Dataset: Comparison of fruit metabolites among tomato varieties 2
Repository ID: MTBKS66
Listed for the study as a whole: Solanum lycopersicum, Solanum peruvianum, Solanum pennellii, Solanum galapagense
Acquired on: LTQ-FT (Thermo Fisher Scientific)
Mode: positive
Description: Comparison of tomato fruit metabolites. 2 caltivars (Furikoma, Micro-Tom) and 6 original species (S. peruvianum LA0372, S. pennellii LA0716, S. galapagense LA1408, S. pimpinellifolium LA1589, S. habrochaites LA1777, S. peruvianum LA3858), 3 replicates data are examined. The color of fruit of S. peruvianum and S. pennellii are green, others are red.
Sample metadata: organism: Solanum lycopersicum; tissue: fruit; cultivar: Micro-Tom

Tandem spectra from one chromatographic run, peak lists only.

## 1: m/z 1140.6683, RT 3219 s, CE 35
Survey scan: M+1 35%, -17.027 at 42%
1122.5991 (44), 1121.6915 (9), 1112.6001 (3), 1083.5583 (3), 1082.5508 (100), 1081.7054 (32), 1054.6555 (3), 1011.5741 (4)

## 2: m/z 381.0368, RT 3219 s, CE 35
312.9709 (100), 311.9947 (31)

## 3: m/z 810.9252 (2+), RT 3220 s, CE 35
1222.4932 (4), 1221.4817 (7), 1166.5636 (3), 1165.5261 (10), 1164.5364 (20), 1066.5405 (5), 1065.4062 (9), 994.4422 (4), 801.6138 (5), 793.7144 (10), 792.7411 (3), 788.9258 (3), 788.0344 (16), 737.3902 (14), 736.5439 (100), 727.7059 (5), 722.9971 (10), 722.3558 (6), 680.5010 (21), 679.8740 (39), 665.9863 (13), 538.4514 (2), 439.0744 (3), 308.1981 (3)

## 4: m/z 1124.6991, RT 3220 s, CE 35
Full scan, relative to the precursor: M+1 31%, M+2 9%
1106.5861 (27), 1096.6672 (3), 1067.6797 (3), 1066.5468 (100), 1038.6478 (3), 995.6069 (5)

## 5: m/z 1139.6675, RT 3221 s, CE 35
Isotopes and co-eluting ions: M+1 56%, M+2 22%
1121.5682 (38), 1111.6295 (2), 1082.6056 (3), 1081.5656 (100), 1053.6255 (3), 1010.5453 (4)

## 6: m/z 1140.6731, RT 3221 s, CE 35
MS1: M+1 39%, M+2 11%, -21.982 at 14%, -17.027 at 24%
1122.5237 (40), 1112.5939 (3), 1083.5177 (2), 1082.4800 (100), 1054.7241 (2), 1011.5247 (4)

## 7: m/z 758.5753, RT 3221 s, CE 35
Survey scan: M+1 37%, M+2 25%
743.5560 (45), 742.6135 (41), 741.6882 (17), 730.9946 (47), 724.3422 (29), 714.6776 (29), 684.3726 (28), 681.7882 (26), 651.8970 (20), 642.5419 (34), 630.5849 (21), 603.2798 (18), 599.2636 (27), 547.3369 (100), 546.6104 (26), 506.8937 (28), 504.9780 (14), 504.2631 (56), 503.3676 (36), 499.4278 (25), 496.9486 (28), 496.1470 (48), 491.3286 (25), 485.1740 (30), 482.9814 (21), 478.3787 (36), 476.9744 (14), 457.0508 (27), 440.3347 (56), 438.4911 (25), 400.4224 (24), 358.8368 (15), 309.3574 (16), 283.2853 (48), 282.2273 (48), 249.1789 (18)

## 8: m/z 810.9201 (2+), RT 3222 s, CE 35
1222.5701 (4), 1221.5560 (6), 1166.4739 (3), 1165.5608 (9), 1164.5472 (18), 1066.4949 (4), 1065.4246 (7), 995.3275 (3), 994.2734 (4), 793.0061 (6), 788.5084 (8), 787.7997 (16), 737.3692 (11), 736.5616 (100), 728.3978 (4), 727.6562 (5), 723.1014 (10), 722.3367 (9), 680.9371 (6), 680.0759 (48), 666.9066 (3), 666.1180 (13), 456.2361 (3), 439.2256 (3), 308.2750 (3)

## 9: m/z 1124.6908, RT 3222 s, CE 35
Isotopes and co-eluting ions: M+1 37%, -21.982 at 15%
1106.6614 (25), 1105.8395 (5), 1096.6267 (4), 1067.6627 (4), 1066.5869 (100), 1065.6935 (27), 1038.6677 (3), 995.5983 (6), 994.6075 (2)

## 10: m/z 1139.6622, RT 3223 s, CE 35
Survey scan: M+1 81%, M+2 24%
1121.5645 (39), 1111.5582 (3), 1082.5634 (3), 1081.5336 (100), 1053.6389 (3), 1010.5940 (3)

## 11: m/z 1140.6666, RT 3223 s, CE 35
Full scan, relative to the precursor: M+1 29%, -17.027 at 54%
1122.5603 (41), 1121.5393 (15), 1112.6682 (3), 1082.5525 (100), 1081.5264 (42), 1054.6633 (2), 1011.5837 (3), 1010.5659 (2)

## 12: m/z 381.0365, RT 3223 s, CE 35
312.9674 (100), 311.9507 (30)

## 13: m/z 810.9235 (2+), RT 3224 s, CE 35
1222.4539 (4), 1221.4417 (6), 1166.5481 (3), 1165.4722 (10), 1164.4741 (16), 1066.4717 (4), 1065.4438 (8), 995.4221 (2), 994.3747 (5), 801.5016 (2), 793.5927 (8), 792.7949 (4), 788.4846 (14), 787.8294 (11), 780.5175 (2), 737.3931 (10), 736.5361 (100), 728.4976 (3), 727.7016 (4), 723.4753 (2), 722.5535 (14), 680.4632 (22), 679.7849 (27), 665.9930 (12), 308.1109 (3)

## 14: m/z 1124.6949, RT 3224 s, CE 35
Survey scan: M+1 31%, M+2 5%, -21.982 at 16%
1106.6528 (22), 1105.7770 (7), 1096.6182 (3), 1067.6016 (4), 1066.5603 (100), 1065.5815 (29), 1038.6028 (4), 995.5957 (7), 994.5679 (3), 864.5382 (2)

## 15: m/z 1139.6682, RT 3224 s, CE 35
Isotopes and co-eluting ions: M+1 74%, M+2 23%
1121.6028 (37), 1111.4813 (3), 1082.6547 (4), 1081.5115 (100), 1053.6478 (3), 1010.4926 (4)

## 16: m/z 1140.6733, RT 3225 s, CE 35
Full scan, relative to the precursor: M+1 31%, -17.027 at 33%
1122.5609 (38), 1121.5796 (16), 1112.6677 (3), 1082.5610 (100), 1081.5630 (49), 1054.6244 (3), 1011.6691 (4)

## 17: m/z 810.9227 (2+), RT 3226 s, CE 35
1222.6436 (4), 1221.5652 (8), 1166.6188 (2), 1165.5031 (9), 1164.4995 (17), 1066.4609 (4), 1065.3884 (8), 994.4243 (4), 801.6216 (3), 794.0109 (3), 793.2056 (9), 788.9256 (3), 788.0350 (21), 737.3610 (9), 736.5338 (100), 727.5579 (3), 722.6390 (14), 680.5410 (21), 679.8585 (31), 666.6413 (5), 665.8285 (7), 456.1760 (2), 308.2819 (3)

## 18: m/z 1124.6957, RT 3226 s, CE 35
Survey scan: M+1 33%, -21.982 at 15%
1106.5938 (26), 1105.7488 (7), 1096.5736 (3), 1067.5874 (3), 1066.6371 (100), 1065.7324 (40), 1038.6335 (4), 995.6803 (7), 994.5891 (3), 864.6436 (2)

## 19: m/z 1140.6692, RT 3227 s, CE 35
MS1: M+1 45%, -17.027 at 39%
1122.5883 (37), 1121.5975 (24), 1112.7308 (2), 1083.5115 (3), 1082.5786 (100), 1081.5476 (63), 1054.6658 (3), 1011.5393 (4), 1010.5471 (3)

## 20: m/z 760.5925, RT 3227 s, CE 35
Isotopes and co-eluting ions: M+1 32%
743.6544 (15), 742.7944 (32), 724.6058 (6), 717.2379 (27), 714.2917 (9), 700.4753 (10), 693.5253 (11), 686.4833 (21), 656.3895 (18), 634.3143 (12), 628.1527 (14), 620.9545 (39), 603.8681 (14), 577.5875 (9), 547.1581 (100), 533.1959 (10), 531.7050 (10), 523.1539 (12), 522.2162 (6), 515.6934 (12), 514.2474 (6), 505.0273 (12), 504.3669 (14), 497.5466 (23), 496.3575 (7), 476.3976 (6), 415.2609 (19), 406.4452 (16), 396.9156 (8), 383.2230 (16), 316.2888 (9), 315.1752 (6), 285.3061 (15), 281.0780 (8), 250.1795 (9), 224.8442 (15)

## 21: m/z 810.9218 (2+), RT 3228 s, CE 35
1359.5585 (3), 1358.4968 (2), 1222.5601 (7), 1221.4299 (12), 1166.6375 (4), 1165.5735 (15), 1164.5088 (34), 1066.5737 (7), 1065.4609 (11), 995.4951 (3), 994.4251 (6), 801.3488 (3), 793.5871 (13), 792.7293 (5), 789.0754 (4), 788.1459 (30), 736.9335 (82), 736.3205 (100), 728.0436 (5), 727.3144 (4), 723.0045 (9), 722.3974 (12), 682.4326 (2), 680.9984 (8), 680.0644 (86), 670.9838 (3), 666.0398 (27), 658.1086 (3), 626.4331 (2), 617.4387 (3), 609.2610 (2), 538.4125 (3), 456.2211 (4), 439.2484 (2), 421.2324 (2), 308.2959 (5)

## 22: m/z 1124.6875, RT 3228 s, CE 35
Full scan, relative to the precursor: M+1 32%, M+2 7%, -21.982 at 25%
1106.5781 (29), 1096.6654 (4), 1067.5779 (4), 1066.6121 (100), 1065.7231 (15), 1038.5947 (4), 995.6281 (7)

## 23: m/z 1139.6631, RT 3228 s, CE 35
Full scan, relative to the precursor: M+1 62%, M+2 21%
1121.5969 (41), 1111.6616 (3), 1082.5474 (3), 1081.5282 (100), 1053.5409 (4), 1010.5874 (4)

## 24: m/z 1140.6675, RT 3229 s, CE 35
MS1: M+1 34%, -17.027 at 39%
1122.5632 (41), 1121.5677 (26), 1112.6208 (2), 1111.8284 (3), 1082.5952 (100), 1081.5911 (74), 1054.6266 (4), 1053.5375 (2), 1011.6165 (4), 1010.4928 (3)

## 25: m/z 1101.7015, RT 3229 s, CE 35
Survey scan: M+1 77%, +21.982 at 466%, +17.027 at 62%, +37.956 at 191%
1085.1212 (2), 1084.4421 (59), 1074.5389 (4), 1044.4919 (18), 1043.7737 (4), 997.5165 (2), 988.8615 (3), 971.2527 (13), 893.4448 (9), 892.4689 (17), 891.2061 (4), 876.3470 (2), 874.7850 (5), 835.5592 (6), 761.3914 (3), 746.4575 (9), 666.2339 (100), 665.3257 (72), 648.3200 (39), 647.3360 (25), 632.3537 (5), 608.4305 (7), 607.4650 (5), 599.1812 (4), 598.2257 (6), 536.4432 (3), 515.1340 (2), 504.1763 (6), 487.2444 (6), 486.3246 (23), 485.2576 (25), 392.3888 (3), 391.2302 (9), 358.2311 (4), 357.2609 (2), 339.3232 (8)

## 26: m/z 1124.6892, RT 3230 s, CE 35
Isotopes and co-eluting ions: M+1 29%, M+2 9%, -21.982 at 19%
1106.6748 (22), 1105.8879 (9), 1096.6058 (3), 1067.6305 (3), 1066.5867 (100), 1065.5911 (31), 1038.6285 (4), 995.5459 (6), 994.5400 (2), 864.5236 (2)

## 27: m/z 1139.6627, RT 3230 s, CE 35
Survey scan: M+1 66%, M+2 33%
1121.5989 (38), 1111.6305 (2), 1082.4619 (4), 1081.5179 (100), 1053.5493 (3), 1010.5505 (4)

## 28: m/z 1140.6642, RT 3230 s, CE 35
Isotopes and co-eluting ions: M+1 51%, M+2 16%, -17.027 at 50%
1122.5625 (43), 1121.5621 (23), 1112.6660 (3), 1082.5586 (100), 1081.5698 (61), 1054.5597 (3), 1053.5725 (2), 1011.6099 (4), 1010.5481 (3)

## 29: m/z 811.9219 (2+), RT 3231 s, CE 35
1360.6727 (3), 1224.5923 (3), 1223.5391 (11), 1222.5417 (5), 1221.4797 (2), 1167.4512 (6), 1166.5457 (22), 1165.6064 (19), 1164.6671 (6), 1067.5415 (7), 1066.4751 (9), 1065.4196 (6), 996.6057 (3), 995.6130 (7), 803.0781 (4), 802.4207 (5), 794.6263 (10), 793.9033 (11), 789.0022 (37), 780.5108 (3), 738.0195 (30), 737.3959 (100), 736.7892 (69), 728.6747 (9), 723.4457 (19), 722.6906 (6), 689.2692 (2), 682.0959 (3), 680.9816 (49), 680.2914 (38), 672.2485 (3), 666.9121 (16), 666.2444 (8), 539.3519 (2), 309.3058 (2), 308.2537 (4)

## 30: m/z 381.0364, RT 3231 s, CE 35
313.0164 (100), 312.0126 (30)

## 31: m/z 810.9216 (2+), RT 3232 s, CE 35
1358.6129 (2), 1222.4745 (9), 1221.4741 (11), 1165.4661 (15), 1164.4281 (32), 1066.4242 (5), 1065.4939 (13), 995.4702 (4), 994.4480 (6), 801.6616 (3), 793.5283 (13), 792.8931 (5), 789.0519 (3), 788.0174 (30), 780.3801 (3), 737.0001 (72), 736.3611 (100), 728.4396 (5), 727.7144 (9), 723.5103 (2), 722.6192 (25), 680.9604 (4), 680.0877 (74), 666.0532 (22), 538.3690 (3), 456.2595 (2), 439.2174 (3), 308.2200 (4)

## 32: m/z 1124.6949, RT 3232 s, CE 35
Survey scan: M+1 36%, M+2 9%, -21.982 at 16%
1106.7089 (23), 1106.1068 (12), 1096.7252 (5), 1067.5730 (5), 1066.6321 (100), 1065.8151 (33), 1062.4802 (2), 1038.6211 (4), 995.6362 (7), 994.7456 (2), 864.5261 (2)

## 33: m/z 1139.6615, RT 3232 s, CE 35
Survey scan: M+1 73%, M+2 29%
1121.5603 (34), 1111.6118 (3), 1082.5322 (3), 1081.5417 (100), 1053.6134 (3), 1010.4509 (4)

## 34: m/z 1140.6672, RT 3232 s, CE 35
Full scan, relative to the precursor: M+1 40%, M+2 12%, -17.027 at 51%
1122.5830 (39), 1121.6184 (22), 1112.5498 (2), 1083.5778 (3), 1082.5571 (100), 1081.5215 (63), 1054.5757 (3), 1011.4943 (4), 1010.4744 (3)

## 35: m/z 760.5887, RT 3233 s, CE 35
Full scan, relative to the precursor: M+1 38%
743.1769 (87), 741.9205 (37), 725.2277 (9), 716.1718 (13), 714.3637 (17), 709.1757 (12), 695.6065 (22), 686.7725 (17), 679.2949 (28), 674.7968 (7), 671.3404 (14), 669.8184 (20), 575.6373 (15), 575.0111 (6), 561.4500 (6), 547.3553 (36), 529.3005 (9), 521.0486 (13), 506.3303 (13), 505.3091 (24), 504.2736 (100), 503.3524 (14), 498.5507 (10), 496.0920 (35), 480.3834 (9), 478.4182 (14), 459.2491 (11), 373.2828 (16), 357.0419 (9), 355.1710 (15), 329.2328 (24), 307.3846 (8), 283.1695 (18), 264.9262 (9), 260.9858 (7), 249.1880 (12)

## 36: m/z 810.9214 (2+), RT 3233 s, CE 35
1222.5654 (4), 1221.4951 (7), 1166.4958 (3), 1165.4634 (12), 1164.4548 (20), 1066.4526 (4), 1065.4359 (7), 995.4429 (3), 994.4247 (3), 801.5580 (4), 794.0534 (4), 793.2026 (8), 788.5045 (10), 787.8961 (10), 737.3901 (12), 736.5737 (100), 727.6412 (4), 722.5945 (13), 680.8891 (5), 680.0008 (47), 666.4736 (6), 665.8657 (11), 538.3696 (3), 456.2378 (3), 308.2755 (3)

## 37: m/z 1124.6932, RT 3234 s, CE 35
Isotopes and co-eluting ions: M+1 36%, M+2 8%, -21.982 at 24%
1106.7299 (22), 1106.1140 (8), 1096.6849 (4), 1067.6991 (3), 1066.6125 (100), 1065.7115 (23), 1038.6749 (4), 995.5693 (7), 994.6694 (3), 864.4922 (2)

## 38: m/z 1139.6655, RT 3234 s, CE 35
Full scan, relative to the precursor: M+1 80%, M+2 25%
1121.5758 (39), 1111.5994 (3), 1082.6163 (4), 1081.5148 (100), 1053.5079 (3), 1010.5410 (5)

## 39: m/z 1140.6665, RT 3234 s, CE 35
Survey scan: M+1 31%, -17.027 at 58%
1122.5774 (40), 1121.6062 (26), 1112.6035 (3), 1083.5153 (3), 1082.5930 (100), 1081.6268 (73), 1054.6577 (4), 1011.6539 (4), 1010.5902 (3)

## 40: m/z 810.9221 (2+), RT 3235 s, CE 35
1358.3683 (2), 1222.4941 (5), 1221.4424 (15), 1166.4634 (4), 1165.4617 (16), 1164.4397 (26), 1066.4902 (5), 1065.4443 (14), 995.4558 (5), 994.4273 (7), 801.5674 (7), 793.9277 (6), 793.1107 (18), 788.5547 (21), 787.8117 (19), 764.1437 (2), 736.9570 (88), 736.2968 (100), 727.9696 (5), 727.3272 (5), 723.0971 (13), 722.2830 (15), 680.9328 (7), 680.0876 (79), 671.5590 (4), 666.9824 (4), 666.0246 (24), 626.2878 (3), 609.2291 (2), 538.2059 (2), 456.3077 (4), 439.0158 (3), 308.2753 (4)
